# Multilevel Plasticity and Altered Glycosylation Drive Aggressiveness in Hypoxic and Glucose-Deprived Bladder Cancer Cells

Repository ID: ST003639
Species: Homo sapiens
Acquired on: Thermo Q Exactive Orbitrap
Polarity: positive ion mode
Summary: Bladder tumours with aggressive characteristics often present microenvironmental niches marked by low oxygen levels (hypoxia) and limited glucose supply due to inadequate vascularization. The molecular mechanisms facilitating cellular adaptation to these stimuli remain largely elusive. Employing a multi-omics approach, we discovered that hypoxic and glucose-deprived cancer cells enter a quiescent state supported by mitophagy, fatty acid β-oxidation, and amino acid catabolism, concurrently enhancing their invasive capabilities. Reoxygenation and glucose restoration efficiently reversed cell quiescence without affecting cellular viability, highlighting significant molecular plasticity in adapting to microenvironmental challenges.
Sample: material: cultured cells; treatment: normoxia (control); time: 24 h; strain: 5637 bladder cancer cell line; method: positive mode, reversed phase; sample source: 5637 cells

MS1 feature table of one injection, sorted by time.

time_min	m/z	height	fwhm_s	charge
0.03	232.014	5.9e4	7	-
0.08	120.028	5.7e4	10	-
0.08	79.055	5.3e4	8	-
0.10	83.061	6.0e4	16	-
0.12	90.009	1.9e5	6	-
0.12	149.956	6.3e4	13	-
0.12	101.080	5.5e4	7	-
0.15	251.914	5.7e4	9	-
0.15	115.968	5.7e4	8	-
0.15	146.039	5.3e4	9	-
0.17	124.076	6.4e4	32	-
0.17	162.983	6.2e4	15	-
0.17	149.045	6.0e4	8	-
0.19	106.008	6.2e4	27	-
0.21	105.034	8.0e4	22	-
0.21	136.005	7.1e4	9	-
0.21	186.009	6.7e4	13	-
0.23	136.017	1.8e5	13	-
0.23	149.072	5.7e4	10	-
0.25	160.970	5.6e4	6	-
0.30	297.926	6.8e4	18	-
0.30	122.028	5.9e4	10	-
0.31	179.072	5.8e4	14	-
0.34	202.987	7.9e4	39	-
0.34	119.040	5.8e4	10	-
0.36	90.009	1.7e5	18	-
0.36	149.117	7.7e4	15	-
0.36	528.498	6.7e4	24	-
0.36	132.537	5.4e4	13	-
0.38	224.076	6.8e4	24	-
0.38	132.903	6.1e4	15	-
0.40	246.862	6.3e4	19	-
0.40	112.024	6.3e4	14	-
0.40	290.912	6.0e4	14	-
0.42	113.960	1.5e5	20	-
0.42	88.024	8.5e4	30	-
0.42	264.873	7.7e4	33	-
0.42	98.516	6.5e4	10	-
0.42	498.460	6.1e4	17	-
0.44	113.966	3.3e5	6	-
0.44	141.964	1.4e5	13	-
0.44	120.029	7.4e4	15	-
0.44	247.904	7.0e4	35	-
0.44	132.081	6.5e4	9	-
0.44	249.970	6.4e4	13	-
0.44	112.095	6.4e4	20	-
0.46	113.997	1.6e5	16	-
0.46	172.112	7.1e4	42	-
0.46	178.991	6.4e4	27	-
0.49	136.012	2.8e5	9	-
0.49	136.016	2.4e5	25	-
0.49	113.960	1.5e5	21	-
0.49	130.977	1.4e5	15	-
0.49	141.953	1.0e5	8	-
0.49	119.049	6.7e4	13	-
0.49	143.143	5.6e4	13	-
0.51	136.030	2.5e5	12	-
0.51	113.957	2.2e5	10	-
0.51	113.970	2.2e5	14	-
0.51	90.009	1.7e5	6	-
0.51	141.968	1.1e5	13	-
0.51	130.958	1.0e5	13	-
0.51	120.016	9.0e4	8	-
0.51	109.023	8.3e4	9	-
0.51	120.031	7.6e4	9	-
0.51	106.943	7.0e4	33	-
0.51	135.102	6.4e4	15	-
0.51	79.055	5.5e4	13	-
0.53	141.949	1.2e5	13	-
0.53	149.012	7.8e4	5	-
0.53	109.011	7.2e4	21	-
0.53	114.084	6.8e4	5	-
0.53	164.115	6.7e4	21	-
0.53	175.112	6.6e4	30	-
0.53	232.014	6.2e4	14	-
0.53	117.055	5.5e4	8	-
0.55	136.013	3.0e5	6	-
0.55	174.953	8.5e4	23	-
0.57	136.031	2.4e5	6	-
0.57	113.961	1.3e5	16	-
0.57	105.034	6.7e4	10	-
0.57	195.138	6.7e4	23	-
0.59	113.951	6.8e4	10	-
0.59	149.029	6.4e4	22	-
0.59	149.045	6.2e4	8	-
0.62	141.983	6.2e4	8	-
0.62	119.049	5.9e4	5	-
0.66	124.025	3.2e5	7	-
0.66	89.108	3.1e5	7	-
0.66	84.012	2.8e5	7	-
0.66	239.966	2.8e5	8	-
0.66	201.061	2.5e5	7	-
0.66	74.531	2.5e5	5	-
0.66	83.015	2.5e5	7	-
0.66	168.025	2.5e5	5	-
0.66	223.989	2.4e5	5	-
0.66	165.051	2.0e5	7	-
0.66	105.004	2.0e5	10	-
0.66	95.044	1.9e5	5	-
0.66	113.040	1.9e5	4	-
